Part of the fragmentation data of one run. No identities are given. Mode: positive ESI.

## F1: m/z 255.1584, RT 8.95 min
S, over 30%	181.0857, 199.0960
M, 5 to 30%	95.0853, 101.0596, 107.0853, 109.1010, 125.0231, 125.0959, 143.0336, 153.0908, 177.1272, 195.1372, 237.1470, 255.1594

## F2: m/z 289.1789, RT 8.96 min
S, over 30%	271.1687, 289.1788
M, 5 to 30%	109.0645, 119.0853, 133.1012, 145.1006, 151.0752, 159.1167, 171.1166, 185.1324, 187.1114, 229.1582, 231.1378, 243.1738

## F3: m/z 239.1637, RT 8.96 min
S, over 30%	85.0647, 137.0958, 193.1219, 221.1532, 239.1636
M, 5 to 30%	109.0646, 109.1009, 151.0751, 179.1063
W, up to 5%	95.0853, 119.0851, 133.1008, 155.1064, 193.1583

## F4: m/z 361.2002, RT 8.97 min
S, over 30%	361.1988
M, 5 to 30%	81.0698, 93.0697, 95.0854, 105.0698, 107.0852, 109.0645, 119.0852, 121.1009, 127.0385, 131.0854, 133.1012, 145.1011, 343.1891

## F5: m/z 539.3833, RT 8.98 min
S, over 30%	539.3826
M, 5 to 30%	521.3723
W, up to 5%	81.0698, 91.0542, 93.0698, 95.0491, 107.0854, 109.0646, 121.0646, 123.1164, 145.1010, 149.0959, 159.1167, 161.0954

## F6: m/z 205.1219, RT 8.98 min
S, over 30%	145.1009, 159.1165, 187.1113, 205.1217
M, 5 to 30%	95.0489, 105.0695, 117.0695, 119.0853, 121.0282, 121.0644, 121.1009, 122.0723, 131.0852, 163.1114

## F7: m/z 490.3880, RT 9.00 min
S, over 30%	110.0962, 490.3876
M, 5 to 30%	81.0699, 93.0697, 95.0490, 100.1119, 107.0852, 145.1011, 184.0730, 472.3780
W, up to 5%	95.0852, 131.0850, 133.1008, 135.0802

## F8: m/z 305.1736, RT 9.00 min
S, over 30%	287.1634, 305.1733
M, 5 to 30%	107.0853, 109.0647, 113.0595, 119.0855, 145.1010, 151.0749, 157.1008, 159.1165, 179.0700, 245.1526, 259.1688, 287.1987

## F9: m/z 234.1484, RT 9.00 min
S, over 30%	188.1429, 206.1536
M, 5 to 30%	93.0571, 94.0649, 95.0853, 104.0492, 118.0648, 122.0598, 132.0804, 146.0960, 234.1482
W, up to 5%	113.0960, 130.0649, 159.1040

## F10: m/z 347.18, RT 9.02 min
S, over 30%	329.1734, 347.1829
M, 5 to 30%	93.0697, 95.0489, 105.0696, 107.0853, 113.0960, 119.0852, 131.0853, 157.1008, 159.1163, 171.1164, 283.1685, 301.1787

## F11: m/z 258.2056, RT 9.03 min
S, over 30%	226.1798
M, 5 to 30%	81.0698, 83.0855, 95.0853, 97.1010, 107.0853, 121.1009, 163.1478, 173.1320, 180.1743, 181.1582, 208.1690
W, up to 5%	93.0697, 198.1848

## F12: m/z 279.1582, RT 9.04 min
S, over 30%	95.0854, 107.0854, 119.0853, 121.1011, 135.0803, 145.1008, 149.0230, 159.1167, 173.1322, 219.1373, 247.1320, 261.1480, 261.1840, 279.1584

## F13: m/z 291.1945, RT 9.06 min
S, over 30%	273.1841, 291.1944
M, 5 to 30%	107.0854, 119.0852, 133.1009, 171.1165, 175.1113, 203.1430, 213.1637, 215.1427, 229.1581, 231.1383, 231.1738, 255.1737

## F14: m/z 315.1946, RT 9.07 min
S, over 30%	297.1837, 315.1942
M, 5 to 30%	95.0855, 107.0855, 119.0853, 145.1011, 157.1008, 159.1167, 209.1319, 241.0966, 251.1791, 269.1892, 279.1737, 297.1487

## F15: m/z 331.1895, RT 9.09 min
S, over 30%	313.1789, 331.1889
M, 5 to 30%	93.0698, 95.0853, 107.0854, 109.1008, 119.0854, 145.1009, 157.1008, 171.1164, 267.1735, 271.1688, 285.1833, 295.1671

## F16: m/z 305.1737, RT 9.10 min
S, over 30%	163.0751, 287.1635, 305.1732
M, 5 to 30%	107.0853, 109.0646, 113.0596, 125.0959, 145.1009, 153.0908, 157.1008, 227.1430, 245.1529, 259.1686, 287.1995

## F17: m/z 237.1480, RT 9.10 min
S, over 30%	159.1165, 177.1270, 205.1219, 219.1378, 237.1471
M, 5 to 30%	107.0855, 109.1011, 119.0854, 121.1010, 133.1010, 145.1009, 161.1322, 163.1113, 187.1112

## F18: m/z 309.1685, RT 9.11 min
S, over 30%	291.1584, 309.1691
M, 5 to 30%	93.0697, 107.0854, 109.1010, 119.0853, 121.1009, 161.0957, 207.1012, 231.1376, 245.1531, 249.1110, 277.1402, 291.1930

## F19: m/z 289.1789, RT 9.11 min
S, over 30%	271.1686, 289.1783
M, 5 to 30%	95.0852, 109.0646, 145.1007, 151.0752, 157.1006, 161.0958, 171.1168, 173.0953, 185.1320, 187.1116, 229.1585, 243.1745

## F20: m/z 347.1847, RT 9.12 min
S, over 30%	311.1617, 347.1832
M, 5 to 30%	93.0697, 95.0853, 105.0697, 107.0854, 119.0853, 133.1007, 145.1010, 157.1006, 159.1168, 283.1690, 301.1782, 329.1736

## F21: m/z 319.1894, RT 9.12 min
S, over 30%	301.1786, 319.1883
M, 5 to 30%	95.0854, 107.0853, 113.0594, 119.0853, 121.1011, 145.1009, 157.1011, 159.1165, 173.1326, 273.1842, 283.1690, 301.2154

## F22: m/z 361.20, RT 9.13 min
S, over 30%	155.1062, 343.1899, 361.1988
M, 5 to 30%	81.0697, 93.0698, 95.0852, 107.0853, 113.0960, 119.0850, 133.1009, 145.1005, 159.1168, 325.1789, 329.1732

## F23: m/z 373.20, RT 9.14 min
S, over 30%	373.1982
M, 5 to 30%	81.0698, 95.0489, 95.0852, 105.0696, 107.0850, 109.0648, 123.0801, 133.1010, 145.1008, 157.1012, 309.1830, 327.1943, 355.1890

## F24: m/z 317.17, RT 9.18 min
S, over 30%	317.1727
M, 5 to 30%	107.0854, 119.0854, 145.1008, 147.1169, 157.1013, 159.1165, 171.1164, 173.0962, 197.1321, 257.1533, 271.1691, 299.1633, 299.1996

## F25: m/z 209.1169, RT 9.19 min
S, over 30%	181.1219, 209.1168
M, 5 to 30%	83.0491, 84.9596, 97.0646, 107.0489, 107.0853, 109.0283, 111.0438, 125.0595, 149.0958, 153.0543, 163.1114, 191.1062

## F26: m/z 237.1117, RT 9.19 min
S, over 30%	209.1168
M, 5 to 30%	83.0491, 107.0853, 111.0438, 121.1009, 125.0594, 137.0958, 153.0543, 163.1113, 181.0491, 181.1218, 191.1062, 219.1739, 237.1111

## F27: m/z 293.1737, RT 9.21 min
S, over 30%	209.1167, 237.1116
M, 5 to 30%	107.0854, 109.1009, 111.0438, 119.0853, 153.0543, 181.0492, 181.1219, 191.1062, 219.1013, 275.1640, 275.1997, 293.1735

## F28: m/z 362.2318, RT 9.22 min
S, over 30%	174.0908, 192.1015, 210.1123
M, 5 to 30%	91.0542, 93.0697, 107.0853, 119.0853, 123.0802, 157.1010, 327.1571, 327.1953, 344.2237, 345.1683, 345.2056

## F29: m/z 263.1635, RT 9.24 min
S, over 30%	105.0697, 119.0854, 145.1009, 147.1165, 157.1010, 159.1165, 161.0959, 173.0957, 191.1063, 245.1532, 263.1641
M, 5 to 30%	107.0853, 131.0853, 199.1479

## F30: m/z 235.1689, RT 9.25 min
S, over 30%	125.0959, 137.0959, 151.1115, 179.1063
M, 5 to 30%	107.0853, 109.1011, 235.1683
W, up to 5%	81.0699, 109.0646, 111.0802, 119.0853, 123.1166, 133.1009, 175.1112

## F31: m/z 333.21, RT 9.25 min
S, over 30%	98.9840, 333.2054
M, 5 to 30%	107.0851, 119.0855, 133.1012, 145.1009, 157.1011, 159.1166, 171.1162, 213.1272, 273.1843, 287.1995, 315.1574, 315.1945

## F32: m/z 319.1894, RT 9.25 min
S, over 30%	301.1791, 319.1888
M, 5 to 30%	95.0854, 107.0854, 109.1008, 113.0596, 119.0852, 121.1010, 133.1009, 145.1008, 157.1009, 159.1166, 255.1734, 273.1846

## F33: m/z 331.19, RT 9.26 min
S, over 30%	98.9840
M, 5 to 30%	176.9888, 313.1784, 331.1888
W, up to 5%	81.0699, 93.0697, 107.0852, 157.1010, 165.0544, 174.9916, 267.1739, 271.1685, 285.1844, 295.1685

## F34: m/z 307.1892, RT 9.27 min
S, over 30%	247.1683, 289.1790, 307.1883
M, 5 to 30%	95.0853, 105.0697, 107.0854, 109.0647, 109.1009, 119.0853, 133.1008, 159.1165, 175.1113, 261.1839, 271.1687

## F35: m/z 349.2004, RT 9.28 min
S, over 30%	81.0699, 93.0698, 95.0854, 107.0854, 109.1008, 119.0854, 133.1008, 157.1007, 171.1164, 189.1270, 285.1843, 289.1797, 331.1893, 349.1994

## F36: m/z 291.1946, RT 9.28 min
S, over 30%	107.0854, 119.0854, 133.1008, 145.1010, 171.1166, 173.1321, 233.1532, 273.1840, 291.1940
M, 5 to 30%	131.0855, 147.1164, 157.1009, 189.1270, 231.1376

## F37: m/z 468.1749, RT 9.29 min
S, over 30%	229.1821, 256.2053, 341.2710, 468.1745
M, 5 to 30%	107.0852, 214.1588, 228.1740, 270.2211, 326.2469, 340.2628
W, up to 5%	81.0699, 95.0853, 121.1011, 133.1010

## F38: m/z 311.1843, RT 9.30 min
S, over 30%	209.1169, 237.1117
M, 5 to 30%	153.0544, 255.1221, 293.1739
W, up to 5%	95.0854, 107.0851, 109.1013, 111.0439, 121.1010, 149.0957, 181.0490, 181.1219, 191.1063

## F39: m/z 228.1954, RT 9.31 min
S, over 30%	81.0699, 83.0855, 95.0853, 109.1010, 175.1478, 193.1583
M, 5 to 30%	93.0697, 97.1010, 119.0853, 133.1009, 147.1165, 151.1479, 211.1688, 228.1953

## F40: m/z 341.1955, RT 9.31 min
S, over 30%	107.0490, 149.0596, 267.1220
M, 5 to 30%	83.0491, 101.0596, 119.0700, 163.1116, 285.1323, 323.1856
W, up to 5%	93.0696, 121.0649, 159.0803, 161.0807, 281.1754

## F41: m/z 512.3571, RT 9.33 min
S, over 30%	494.3470, 512.3583
M, 5 to 30%	205.1222, 241.1428, 266.2106, 476.3371
W, up to 5%	81.0699, 95.0856, 105.0696, 107.0854, 119.0856, 149.1327, 159.1170, 223.1329

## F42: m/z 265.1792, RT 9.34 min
S, over 30%	219.1741, 229.1584, 247.1688
M, 5 to 30%	95.0853, 145.1009, 159.1167, 163.1116, 173.0958, 179.1064, 187.1115, 189.1271, 201.1635, 211.1479, 265.1792

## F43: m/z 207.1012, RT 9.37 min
S, over 30%	189.0906
M, 5 to 30%	105.0697, 119.0852, 133.1009, 147.0800, 147.1165, 161.0959, 207.1010
W, up to 5%	91.0541, 107.0852, 109.1009, 123.0801, 149.0961, 161.1320

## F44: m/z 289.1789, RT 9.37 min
S, over 30%	171.1164, 229.1581, 271.1686, 289.1787
M, 5 to 30%	109.0646, 119.0854, 145.1008, 149.0597, 151.0750, 183.1163, 187.1114, 189.1268, 231.1375, 243.1740

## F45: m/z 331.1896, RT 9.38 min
S, over 30%	313.1786, 331.1886
M, 5 to 30%	81.0699, 93.0698, 95.0854, 98.9841, 107.0853, 119.0853, 133.1012, 145.1010, 171.1163, 271.1688, 285.1835, 295.1686

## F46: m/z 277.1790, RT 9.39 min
S, over 30%	133.1010, 173.1321, 259.1686, 277.1785
M, 5 to 30%	95.0853, 105.0695, 107.0853, 109.0645, 119.0851, 145.1009, 159.1162, 171.1162, 175.1116, 259.1315

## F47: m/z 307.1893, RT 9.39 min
S, over 30%	289.1785, 307.1876
M, 5 to 30%	95.0853, 105.0696, 107.0853, 109.0644, 109.1011, 119.0854, 121.1010, 133.1010, 145.1008, 159.1165, 261.1844, 271.1682

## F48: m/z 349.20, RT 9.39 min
S, over 30%	81.0700, 95.0854, 107.0853, 109.1009, 119.0854, 133.1008, 145.1014, 159.1165, 285.1840, 313.1786, 331.1895, 349.2016
M, 5 to 30%	93.0697, 109.0647

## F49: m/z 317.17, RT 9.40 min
S, over 30%	299.1631, 317.1724
M, 5 to 30%	95.0854, 101.0595, 107.0855, 109.1010, 119.0852, 121.1010, 133.1010, 135.0802, 145.1007, 257.1530, 271.1685, 299.1996

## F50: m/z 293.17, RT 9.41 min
S, over 30%	81.0699, 95.0855, 107.0855, 109.1009, 119.0852, 123.0801, 133.1010, 145.1009, 159.1163, 173.1319, 261.1483, 275.1633, 275.1971, 293.1731

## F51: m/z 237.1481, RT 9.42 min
S, over 30%	121.1009, 133.1008, 141.0543, 159.1165, 161.1322, 173.1322, 177.1270, 191.1426, 205.1219, 219.1376, 237.1479
M, 5 to 30%	105.0696, 119.0853, 131.0853

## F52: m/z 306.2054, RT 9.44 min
S, over 30%	229.1583
M, 5 to 30%	84.0807, 95.0491, 105.0698, 119.0853, 126.0911, 131.0853, 133.1008, 156.1017, 161.0958, 173.0959, 187.1115, 211.1479, 288.1964

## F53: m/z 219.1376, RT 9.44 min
S, over 30%	219.1376
M, 5 to 30%	105.0696, 145.1007, 159.1165, 173.1320, 177.0906, 187.1112, 190.0983, 191.1425, 201.1270, 204.1142
W, up to 5%	119.0852, 131.0853, 157.1009

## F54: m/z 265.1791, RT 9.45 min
S, over 30%	247.1688
M, 5 to 30%	119.0835, 131.0852, 145.1009, 159.1165, 191.1062, 201.1634, 205.1220, 219.1382, 219.1738, 265.1797
W, up to 5%	121.0991, 163.1116, 173.1322

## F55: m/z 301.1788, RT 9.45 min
S, over 30%	113.0594, 283.1686, 301.1784
M, 5 to 30%	93.0698, 95.0854, 107.0854, 119.0854, 121.1010, 133.1010, 157.1009, 159.1165, 171.1166, 241.1587, 255.1745

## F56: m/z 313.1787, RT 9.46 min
S, over 30%	169.1009, 229.1219, 253.1581, 313.1769
M, 5 to 30%	83.0491, 119.0851, 121.1010, 171.1165, 183.1167, 197.0959, 211.1101, 225.1631, 267.1729, 295.1678

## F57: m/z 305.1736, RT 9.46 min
S, over 30%	109.1012, 259.1685, 287.1635, 287.1998, 305.1732
M, 5 to 30%	95.0855, 107.0853, 119.0853, 121.1010, 133.1009, 145.1007, 159.1166, 171.1164, 245.1527

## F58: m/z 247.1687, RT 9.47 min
S, over 30%	145.1009, 159.1165, 187.1110, 187.1480, 201.1635, 229.1223, 229.1585, 247.1694
M, 5 to 30%	107.0853, 119.0851, 124.0868, 131.0851, 173.1323, 203.1251

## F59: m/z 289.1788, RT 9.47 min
S, over 30%	151.0751, 171.1165, 175.0751, 231.1376, 271.1686, 289.1787
M, 5 to 30%	109.0647, 119.0854, 137.0959, 145.1011, 161.0959, 187.1120, 229.1584, 243.1741

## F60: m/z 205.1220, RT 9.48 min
S, over 30%	131.0852, 159.1165, 205.1219
M, 5 to 30%	91.0540, 105.0697, 117.0695, 119.0852, 144.0930, 145.1009, 149.0958, 161.1321, 177.1270, 187.1113
W, up to 5%	133.1008

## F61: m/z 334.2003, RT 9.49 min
S, over 30%	317.1743
M, 5 to 30%	95.0856, 105.0699, 107.0854, 109.1012, 119.0854, 133.1011, 171.1170, 185.1322, 253.1582, 271.1688, 293.1723, 299.1634, 316.1937

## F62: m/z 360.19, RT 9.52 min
S, over 30%	132.0442, 297.1224
M, 5 to 30%	150.0549, 178.0859, 251.0811, 269.0912, 328.2988
W, up to 5%	91.0542, 106.0652, 225.1028, 360.1848

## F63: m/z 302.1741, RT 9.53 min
S, over 30%	153.0907, 284.1637, 302.1742
M, 5 to 30%	107.0853, 125.0959, 135.0802, 163.1114, 165.1271, 181.1219, 191.1063, 209.1169, 228.1379
W, up to 5%	204.1380, 266.1531

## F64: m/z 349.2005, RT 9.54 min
S, over 30%	81.0699, 95.0854, 107.0854, 109.1012, 119.0855, 121.1009, 123.1165, 149.0959, 151.1115, 157.1010, 285.1843, 303.1947, 331.1899, 349.1995

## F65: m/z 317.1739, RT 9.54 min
S, over 30%	107.0854, 299.1631, 317.1728
M, 5 to 30%	93.0697, 95.0854, 105.0696, 109.1010, 119.0853, 133.1010, 135.0803, 145.1011, 159.1166, 257.1534, 299.1997

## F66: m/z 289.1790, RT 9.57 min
S, over 30%	271.1688, 289.1788
M, 5 to 30%	81.0697, 95.0853, 107.0850, 109.1009, 119.0855, 133.1010, 145.1008, 159.1163, 171.1165, 187.1114, 229.1581, 243.1739

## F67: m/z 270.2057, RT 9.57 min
S, over 30%	83.0855, 139.1479
M, 5 to 30%	81.0699, 97.1010, 104.0704
W, up to 5%	167.1428, 270.2067

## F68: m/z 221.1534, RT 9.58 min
S, over 30%	221.1534
M, 5 to 30%	119.0854, 133.1010, 147.1166, 161.1322, 189.1270
W, up to 5%	105.0698, 107.0854, 145.1008, 147.0803, 151.0751, 161.0959, 171.1165, 179.1425

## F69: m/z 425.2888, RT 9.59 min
S, over 30%	95.0489, 109.1010
M, 5 to 30%	81.0698, 83.0491, 93.0697, 107.0853, 109.0646, 121.1009, 123.1166, 135.1165, 151.1115, 155.0700, 159.1165, 193.1582

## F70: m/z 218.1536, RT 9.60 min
S, over 30%	120.0441, 200.1429, 218.1536
M, 5 to 30%	158.0961, 171.1039
W, up to 5%	92.0492, 106.0649, 118.0648, 130.0648, 134.0597, 144.0805, 148.1116, 156.0804, 172.1115

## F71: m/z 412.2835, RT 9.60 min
S, over 30%	81.0699, 93.0697, 96.0806, 107.0854, 112.0755, 119.0853, 147.1167, 204.1017, 394.2748
M, 5 to 30%	95.0853, 105.0699, 121.1010, 145.1012, 269.1888

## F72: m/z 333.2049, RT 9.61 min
S, over 30%	185.0958, 315.1938, 333.2058
M, 5 to 30%	93.0698, 95.0853, 107.0853, 109.1010, 119.0854, 121.1009, 135.1165, 159.1165, 171.1166, 287.1998, 297.1843

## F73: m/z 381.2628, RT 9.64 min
S, over 30%	81.0699, 91.0540, 93.0699, 95.0853, 105.0697, 119.0854, 121.1009, 147.1166, 381.2589
M, 5 to 30%	79.0543, 107.0853, 145.0424, 171.0629, 210.1853

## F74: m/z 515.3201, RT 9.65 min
S, over 30%	81.0699, 93.0698, 95.0490, 95.0854, 107.0853, 109.0646, 109.1010, 121.0646, 121.1011, 131.0852, 135.0802, 145.1013, 157.1010, 419.2047

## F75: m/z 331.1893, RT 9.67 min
S, over 30%	313.1787, 331.1890
M, 5 to 30%	81.0699, 107.0852, 109.1012, 119.0854, 133.1010, 157.1010, 159.1163, 171.1162, 267.1735, 271.1688, 285.1841, 313.2162

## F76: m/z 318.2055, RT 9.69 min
S, over 30%	181.1583, 283.1685
M, 5 to 30%	81.0700, 99.0803, 107.0853, 123.1168, 163.1478, 171.1167, 185.0957, 186.1035, 199.1116, 255.1731, 301.1785, 318.2097

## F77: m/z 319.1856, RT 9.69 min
S, over 30%	83.0491, 84.0443, 122.1088, 123.1165, 125.0958
M, 5 to 30%	81.0699, 83.0855, 86.0599, 107.0853, 112.0880, 115.0387, 139.1114, 140.1192, 170.1172

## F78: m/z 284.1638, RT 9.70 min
S, over 30%	228.1380, 284.1638
M, 5 to 30%	105.0698, 146.0958, 190.1223, 256.1693, 266.1537
W, up to 5%	81.0697, 107.0852, 125.0959, 227.1303, 228.1740, 238.1597, 249.1845

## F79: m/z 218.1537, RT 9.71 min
S, over 30%	125.0959, 146.0962, 218.1536
M, 5 to 30%	94.0650, 106.0651, 107.0853, 120.0442, 162.1274, 172.1113, 200.1429
W, up to 5%	81.0699, 83.0491, 93.0571, 120.0806

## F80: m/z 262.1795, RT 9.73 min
S, over 30%	206.1536
M, 5 to 30%	188.1430, 262.1790
W, up to 5%	94.0648, 99.0804, 132.0805, 146.0960

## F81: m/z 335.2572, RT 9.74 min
S, over 30%	85.1011
M, 5 to 30%	81.0698, 95.0854, 107.0854, 109.1009, 119.0853, 133.1010, 145.1008, 159.1165, 173.1322, 185.1322, 299.2364, 317.2101, 317.2470

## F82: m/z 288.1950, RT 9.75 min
S, over 30%	125.0958, 146.0961, 200.1429, 218.1536
M, 5 to 30%	106.0649, 162.1274, 164.1067, 172.1117, 232.1691, 288.1948
W, up to 5%	94.0649, 156.0805, 171.1038

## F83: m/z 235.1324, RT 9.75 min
S, over 30%	119.0853, 133.1009, 175.1113, 175.1482, 179.0699, 217.1220, 235.1328
M, 5 to 30%	95.0852, 105.0695, 121.1011, 147.1165, 161.0956, 189.1268, 217.1578

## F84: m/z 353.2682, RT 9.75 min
S, over 30%	85.1012, 317.2464
M, 5 to 30%	81.0699, 95.0854, 105.0698, 119.0854, 121.1009, 159.1166, 161.1323, 173.1324, 185.1320, 287.2361, 299.2357, 335.2504

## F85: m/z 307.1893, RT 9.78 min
S, over 30%	95.0853, 97.0646, 113.0959, 155.1065, 261.1844, 289.1789, 307.1886
M, 5 to 30%	107.0855, 109.0646, 119.0854, 121.1011, 145.1012, 249.1476, 275.1634

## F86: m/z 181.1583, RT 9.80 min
S, over 30%	125.0959, 181.1583
M, 5 to 30%	97.0646, 107.0853, 111.0802, 121.1010
W, up to 5%	81.0698, 83.0491, 93.0696, 116.9717, 123.1167, 125.0597, 139.1115, 163.1111

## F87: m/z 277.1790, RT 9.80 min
S, over 30%	235.1689, 277.1793
M, 5 to 30%	93.0697, 95.0854, 107.0854, 109.1010, 119.0853, 121.1010, 131.0853, 133.1009, 157.1012, 179.1064, 191.1062, 259.1685

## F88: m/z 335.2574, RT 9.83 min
S, over 30%	81.0699, 83.0491, 93.0698, 95.0853, 105.0696, 107.0853, 109.1010, 119.0853, 121.1012, 133.1011, 145.1010, 147.1168, 159.1165, 317.2104

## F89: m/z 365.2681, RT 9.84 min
S, over 30%	81.0699, 95.0853, 97.1010, 105.0696, 107.0852, 109.1009, 119.0854, 131.0853, 145.1010, 159.1165, 161.1322, 173.1321, 185.1319, 329.2468

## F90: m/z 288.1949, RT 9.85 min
S, over 30%	167.1428, 200.1430, 218.1537
M, 5 to 30%	125.0959, 146.0961, 162.1275, 172.1117, 260.2001, 288.1947
W, up to 5%	144.0804, 149.1322, 164.1066, 232.1692, 242.1897

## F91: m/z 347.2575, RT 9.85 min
S, over 30%	81.0698, 93.0698, 95.0853, 105.0697, 107.0854, 109.1010, 119.0854, 133.1010, 145.1012, 149.0960, 159.1165, 173.1322, 329.1734, 329.2104
